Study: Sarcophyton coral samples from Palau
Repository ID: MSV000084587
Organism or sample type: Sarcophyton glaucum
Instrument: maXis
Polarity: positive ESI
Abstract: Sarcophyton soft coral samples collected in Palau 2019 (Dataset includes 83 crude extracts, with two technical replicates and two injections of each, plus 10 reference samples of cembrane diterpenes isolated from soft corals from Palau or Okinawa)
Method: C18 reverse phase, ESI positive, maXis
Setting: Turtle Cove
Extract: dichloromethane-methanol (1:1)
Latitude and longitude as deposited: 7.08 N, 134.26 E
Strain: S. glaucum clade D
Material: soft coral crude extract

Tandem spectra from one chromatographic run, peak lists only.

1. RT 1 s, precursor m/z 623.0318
Main peaks (over 20%): 623.0319,558.0151,540.0042,477.9853. Other peaks (up to 20%): 541.0054,475.9892,457.9793,455.9837,415.9669,413.9714,393.9631,351.9512,331.9445,289.9326.

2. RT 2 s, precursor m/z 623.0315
Main peaks (over 20%): 623.0316,558.0150,540.0037,477.9857,475.9907. Other peaks (up to 20%): 541.0070,455.9828,415.9662,413.9713,393.9633,353.9452,351.9509,331.9437,289.9312.

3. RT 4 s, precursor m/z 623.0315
Main peaks (over 20%): 623.0322,558.0154,540.0043,477.9853. Other peaks (up to 20%): 541.0070,475.9889,457.9776,455.9835,415.9672,413.9704,393.9642,351.9501,331.9456,289.9323.

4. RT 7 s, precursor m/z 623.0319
Main peaks (over 20%): 623.0312,558.0155,540.0035,477.9850,475.9897. Other peaks (up to 20%): 541.0062,457.9767,455.9837,415.9674,413.9720,393.9635,351.9506,331.9438,289.9309.

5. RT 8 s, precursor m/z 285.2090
Main peaks (over 20%): 227.1629,185.1148,171.0976,169.0804,161.0747,159.0957,157.0805,145.0782,133.0768,131.0614,121.0767,119.0597,107.0585,105.0438.

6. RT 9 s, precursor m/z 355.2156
Main peaks (over 20%): 355.2142. Other peaks (up to 20%): 353.2217,335.1556,225.1495,159.0957,136.9519,95.0589.

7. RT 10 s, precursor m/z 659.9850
Main peaks (over 20%): 357.1992,356.2205,355.2150,355.1802,343.2146,342.2003,341.1986. Other peaks (up to 20%): 361.2283,359.2081,358.1978,344.2166,339.1830,327.2136,325.2061.

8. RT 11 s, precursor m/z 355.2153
Main peaks (over 20%): 355.2159. Other peaks (up to 20%): 353.1621,228.1979,183.1018,153.0734,130.0511.

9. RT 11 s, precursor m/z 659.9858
Main peaks (over 20%): 357.1925,356.2185,355.2162,355.1798,343.2122,341.1984,339.1838,325.2056. Other peaks (up to 20%): 622.0233,602.0110,359.2490,356.1791,342.2014,340.1883.

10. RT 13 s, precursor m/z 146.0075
Main peaks (over 20%): 144.0788. Other peaks (up to 20%): 128.0837,128.0467,121.9944,120.0061,102.0645,101.9487,87.9678,87.0151,84.0500,84.0148,82.0361,62.9159.

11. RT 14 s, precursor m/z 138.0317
Main peaks (over 20%): 138.0317,94.0369,92.0210. Other peaks (up to 20%): 136.0156,110.0343,96.0165,95.0406,93.0285,79.0113,78.0036,65.0065.

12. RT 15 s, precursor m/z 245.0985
Main peaks (over 20%): 245.0984,230.0741,186.0810,184.0653,150.0565,137.0471. Other peaks (up to 20%): 209.0746,198.0610,187.0842,185.0720,168.0686,163.0652,151.0632,118.0975.

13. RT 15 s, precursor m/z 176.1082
Main peaks (over 20%): 176.1074,174.0927,114.0654,98.0688. Other peaks (up to 20%): 142.0633,128.0832,127.0397,99.0711,87.0388,84.9987,84.0516,83.0431,82.0348.

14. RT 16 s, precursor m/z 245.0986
Main peaks (over 20%): 245.0982,230.0745,186.0807,184.0658,150.0570,137.0481. Other peaks (up to 20%): 209.0756,199.0898,198.0611,187.0833,185.0730,163.0654,155.0594,151.0635.

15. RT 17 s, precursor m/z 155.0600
Main peaks (over 20%): 155.0598,110.0571,109.0497,95.0325. Other peaks (up to 20%): 137.0477,111.0633,68.0177.

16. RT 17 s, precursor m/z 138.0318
Main peaks (over 20%): 138.0321,94.0368,92.0213. Other peaks (up to 20%): 136.0159,125.0234,110.0339,110.0097,96.0169,95.0407,93.0289,79.0118,78.0034,65.0061.

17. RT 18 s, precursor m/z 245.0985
Main peaks (over 20%): 245.0981,230.0735,186.0810,184.0652,137.0473. Other peaks (up to 20%): 214.1637,212.1465,209.0735,197.0743,185.0733,155.0600,151.0637,150.0565,138.0549.

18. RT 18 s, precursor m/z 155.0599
Main peaks (over 20%): 155.0598,110.0571,109.0497. Other peaks (up to 20%): 137.0479,111.0637,95.0321.

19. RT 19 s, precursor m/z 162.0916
Main peaks (over 20%): 162.0920,144.0575,143.0497,117.0419. Other peaks (up to 20%): 160.0749,155.0379,116.0809,116.0255,115.0284,103.0271,102.0636,91.0254,74.0655,72.0129.

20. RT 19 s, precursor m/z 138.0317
Main peaks (over 20%): 138.0319,94.0372,92.0209. Other peaks (up to 20%): 136.0149,110.0341,96.0166,95.0398,93.0287,79.0119,78.0037,65.0059.

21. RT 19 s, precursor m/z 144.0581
Main peaks (over 20%): 144.0576,117.0318,115.0282. Other peaks (up to 20%): 142.0417,136.9998,129.0308,128.0509,128.0269,127.0302,121.9940,103.0262,97.0477,91.0230,77.0069.

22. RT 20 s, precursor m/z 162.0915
Main peaks (over 20%): 162.0912. Other peaks (up to 20%): 160.0773,144.0588,143.0493,131.0661,130.0582,129.0338,117.0467,116.0797,115.0283,103.0107,102.0646,91.0260,81.0384.

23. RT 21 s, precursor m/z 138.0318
Main peaks (over 20%): 138.0317,94.0373,92.0211. Other peaks (up to 20%): 136.0159,110.0330,96.0184,95.0401,93.0294,79.0114,78.0038,66.0033,65.0062.

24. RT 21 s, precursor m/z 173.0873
Main peaks (over 20%): 144.0578. Other peaks (up to 20%): 145.0607,143.0499.

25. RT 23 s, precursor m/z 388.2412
Main peaks (over 20%): 388.2394,372.2446,177.0713,161.0760,159.0967,159.0607,149.0739,147.0933,143.0624,119.0607,93.0413. Other peaks (up to 20%): 371.1750,145.0798,107.0589.

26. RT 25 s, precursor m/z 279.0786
Main peaks (over 20%): 213.0965,204.0263,186.0142,155.9900,124.0622,108.0179,92.0210. Other peaks (up to 20%): 279.0789,205.0286,125.0655,122.0461,95.0324.

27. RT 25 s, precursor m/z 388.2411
Main peaks (over 20%): 388.2381,386.2212,197.1153,177.0707,149.0729,145.0776,143.0622,133.0773,105.0431. Other peaks (up to 20%): 359.1850,169.0779,163.0554,119.0599,97.0351.

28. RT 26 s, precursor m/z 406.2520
Main peaks (over 20%): 406.2527,404.2341,389.1867,191.0890,161.0741,159.0954,147.0585,145.0768,135.0563,119.0586,107.0588. Other peaks (up to 20%): 177.0697,155.0641,109.0389.

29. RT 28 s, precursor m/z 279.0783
Main peaks (over 20%): 204.0271,186.0148,155.9895,124.0617,108.0181,92.0207. Other peaks (up to 20%): 279.0784,213.0966,125.0662,122.0459,119.0594,107.0342,105.0428,95.0315.

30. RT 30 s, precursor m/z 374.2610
Main peaks (over 20%): 374.2601. Other peaks (up to 20%): 311.1900,189.0737,183.0975,177.0724,161.0764,159.0951,145.0428,135.0574,133.0767,121.0750,119.0596,117.0428,107.0583.

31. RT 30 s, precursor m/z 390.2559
Main peaks (over 20%): 390.2555. Other peaks (up to 20%): 388.2386,388.1755,375.1706,359.1718,175.0927,169.0800,163.0553,161.0758,149.0725,147.0589,135.0592,133.0762,72.0495.

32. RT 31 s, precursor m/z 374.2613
Main peaks (over 20%): 374.2605. Other peaks (up to 20%): 356.2479,329.1991,311.1935,189.0712,173.0743,161.0745,147.0958,145.0791,133.0771,119.0608,107.0576,91.0266,58.0336.

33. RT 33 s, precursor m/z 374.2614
Main peaks (over 20%): 374.2593,356.2492,119.0599. Other peaks (up to 20%): 189.0726,175.0909,169.0826,153.0702,147.0929,145.0771,135.0941,131.0611,123.0551,107.0588,105.0417.

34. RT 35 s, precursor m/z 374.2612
Main peaks (over 20%): 374.2607,356.2479,311.1918,183.0959,173.0782,157.0808,147.0940,147.0568,145.0788,131.0620,121.0405,119.0597,117.0459,105.0419.

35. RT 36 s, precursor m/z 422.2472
Main peaks (over 20%): 377.2439,376.2396,358.2287. Other peaks (up to 20%): 422.2487,389.1847,361.2174,359.2309,330.2346,220.1169,207.1079,206.0993,205.0928,192.0842,177.0708.

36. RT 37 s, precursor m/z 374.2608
Main peaks (over 20%): 374.2610,372.1773,356.2465,177.0705,173.0735. Other peaks (up to 20%): 372.2087,315.1506,311.1922,185.0769,183.0988,161.0738,135.0934,133.0781,119.0595.

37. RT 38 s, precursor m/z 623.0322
Main peaks (over 20%): 623.0318,558.0154,540.0039,477.9846. Other peaks (up to 20%): 541.0082,475.9903,457.9786,455.9826,415.9658,413.9706,393.9640,351.9514,331.9439,289.9314.

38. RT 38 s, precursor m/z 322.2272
Main peaks (over 20%): 322.2282,175.0904,173.1125,133.0776,107.0590,98.0323. Other peaks (up to 20%): 304.2132,191.1243,149.0729,147.0950,131.0618,126.0674,125.0716,105.0435.

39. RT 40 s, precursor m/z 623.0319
Main peaks (over 20%): 623.0318,558.0150,540.0036,477.9853,475.9903. Other peaks (up to 20%): 541.0068,457.9803,455.9828,415.9666,413.9700,393.9639,351.9516,331.9437,289.9313.

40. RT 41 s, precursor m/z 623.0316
Main peaks (over 20%): 623.0316,558.0153,540.0038,477.9841. Other peaks (up to 20%): 541.0077,475.9895,457.9781,455.9832,415.9656,413.9719,393.9637,351.9503,331.9435,289.9313.

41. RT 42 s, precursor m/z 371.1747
Main peaks (over 20%): 371.1736. Other peaks (up to 20%): 369.1895,315.1459,177.0735,163.0445,161.0755,157.0777,145.0786,143.0621,131.0604,121.0384,109.0403,81.0416,79.0236.

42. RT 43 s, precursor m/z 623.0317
Main peaks (over 20%): 623.0318,558.0144,540.0040,477.9846. Other peaks (up to 20%): 541.0072,475.9898,457.9771,455.9829,415.9665,413.9697,393.9637,351.9520,331.9448,289.9312.

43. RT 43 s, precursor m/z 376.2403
Main peaks (over 20%): 376.2389,255.1260,173.0768,157.0792,147.0583,145.0773,133.0772,131.0610,119.0609. Other peaks (up to 20%): 177.0721,163.0550,159.0594,143.0616,93.0418.

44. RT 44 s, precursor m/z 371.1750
Main peaks (over 20%): 371.1747. Other peaks (up to 20%): 369.1595,355.1800,315.1462,233.0978,161.0742,151.0568,145.0786,143.0643,133.0803,131.0598,105.0427,93.0405,91.0261.

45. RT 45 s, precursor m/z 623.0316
Main peaks (over 20%): 623.0316,558.0145,540.0038,477.9861. Other peaks (up to 20%): 541.0073,475.9897,457.9781,455.9827,415.9663,413.9699,393.9630,351.9506,331.9439,289.9317.

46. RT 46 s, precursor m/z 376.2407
Main peaks (over 20%): 376.2377,374.1951,318.1281,317.1274,183.0977,165.0709,161.0777,151.0910,151.0524,145.0782,133.0767,123.0571,107.0583,105.0422.

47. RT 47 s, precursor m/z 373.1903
Main peaks (over 20%): 373.1905,371.1733,317.1243. Other peaks (up to 20%): 371.2124,357.1552,355.1820,328.2131,297.9776,191.0845,177.0707,147.0590,145.0795,135.0573,119.0587.

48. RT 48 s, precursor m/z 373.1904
Main peaks (over 20%): 373.1901,371.1747. Other peaks (up to 20%): 317.1236,315.1420,165.0676,159.0620,157.0821,147.0932,145.0800,133.0738,131.0625,119.0588,107.0576,105.0433.

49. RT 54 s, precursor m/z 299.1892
Main peaks (over 20%): 197.1146,173.0761,171.0981,161.0746,159.0954,157.0794,147.0954,145.0792,143.0625,133.0766,119.0599,109.0384,107.0590,105.0434.

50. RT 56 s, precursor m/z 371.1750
Main peaks (over 20%): 371.1743. Other peaks (up to 20%): 369.1959,369.1568,353.1581,155.0681,147.0957,135.0923,135.0567,131.0616,121.0757,119.0576,109.0414,107.0595,93.0403.

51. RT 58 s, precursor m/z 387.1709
Main peaks (over 20%): 387.1688,355.1413,343.1403,341.1264,329.1265,257.0651. Other peaks (up to 20%): 371.1835,359.1804,357.1557,353.1616,341.1629,301.1263,299.1522,188.0268.

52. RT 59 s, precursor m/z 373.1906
Main peaks (over 20%): 373.1897,371.1751. Other peaks (up to 20%): 353.1636,343.1821,329.1618,317.1603,299.1517,181.0825,173.1092,161.0756,159.0966,157.0799,119.0611,105.0418.

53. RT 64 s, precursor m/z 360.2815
Main peaks (over 20%): 358.2246,171.0972,161.0747,159.0941,159.0579,157.0806,149.0738,145.0786,145.0433,143.0632,119.0596,107.0573,105.0430,93.0413.

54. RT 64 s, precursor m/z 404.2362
Main peaks (over 20%): 359.2334,358.2287. Other peaks (up to 20%): 330.2308,234.1363.

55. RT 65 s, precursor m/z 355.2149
Main peaks (over 20%): 355.2125. Other peaks (up to 20%): 301.1285,215.1287,175.0515,173.1169,173.0734,171.0966,147.0936,145.0814,137.0751,109.0364,107.0571,105.0482,93.0415.

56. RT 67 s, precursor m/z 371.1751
Main peaks (over 20%): 371.1748. Other peaks (up to 20%): 369.1613,313.9303,313.1289,201.1488,178.0758,175.0918,173.0278,171.0977,155.0622,147.0583,145.0788,119.0588,105.0455.

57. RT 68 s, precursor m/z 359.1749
Main peaks (over 20%): 359.1765,357.1948,301.1291. Other peaks (up to 20%): 341.1717,302.1320,267.1191,171.0957,169.0795,159.0972,157.0816,145.0802,143.0609,133.0775,105.0432.

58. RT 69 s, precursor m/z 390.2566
Main peaks (over 20%): 390.2570,388.1744,371.1779,343.1445,189.0743,177.0715,165.0700,157.0795,149.0736,147.0560,145.0755,133.0413,121.0780,93.0415.

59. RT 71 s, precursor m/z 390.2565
Main peaks (over 20%): 390.2543,388.1745,343.1407,341.1658,315.1430,187.0931,175.0541,163.0531,161.0751,157.0793,135.0565,133.0787,107.0589,105.0430.

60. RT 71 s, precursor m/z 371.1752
Main peaks (over 20%): 371.1760,369.1579. Other peaks (up to 20%): 369.1948,353.9510,309.9428,247.9175,180.0727,177.0721,173.1097,163.0886,159.0955,157.0798,147.0574,121.0750.
